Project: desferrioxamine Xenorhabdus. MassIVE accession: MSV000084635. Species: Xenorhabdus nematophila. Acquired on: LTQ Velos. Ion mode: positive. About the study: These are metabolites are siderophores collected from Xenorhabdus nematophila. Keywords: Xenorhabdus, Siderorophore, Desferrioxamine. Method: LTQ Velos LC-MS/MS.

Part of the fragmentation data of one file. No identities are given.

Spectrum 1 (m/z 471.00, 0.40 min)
# Ion m/z,RA
244.0364,999
454.1231,796
453.1411,715
343.1268,273
239.0641,233
240.0419,190
215.0318,62
257.0772,59
227.0067,43
146.9892,38
222.0234,24

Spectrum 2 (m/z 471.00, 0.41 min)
# Ion m/z,RA
244.0357,999
454.1210,789
453.1398,709
343.1248,272
239.0622,232
240.0429,189
215.0304,61
257.0740,57
227.0059,43
146.9889,38
222.0219,24

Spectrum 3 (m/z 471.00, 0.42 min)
# Ion m/z,RA
244.0363,999
454.1229,788
453.1422,707
343.1275,273
239.0641,232
240.0449,189
215.0316,61
257.0764,57
227.0072,43
146.9893,38
222.0232,24

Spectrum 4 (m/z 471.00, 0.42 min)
# Ion m/z,RA
244.0357,999
454.1227,775
453.1424,698
343.1289,273
239.0636,228
240.0429,184
215.0296,59
257.0749,56
227.0080,43
146.9874,38
222.0230,24

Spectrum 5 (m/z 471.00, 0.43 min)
# Ion m/z,RA
244.0352,999
454.1225,779
453.1429,703
343.1278,272
239.0621,230
240.0424,186
215.0294,60
257.0742,57
227.0087,43
146.9870,38
222.0221,24

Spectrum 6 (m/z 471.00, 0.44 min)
# Ion m/z,RA
244.0349,999
454.1215,777
453.1405,701
343.1272,272
239.0617,229
240.0422,186
215.0287,60
257.0735,56
227.0076,43
146.9859,37
222.0212,24
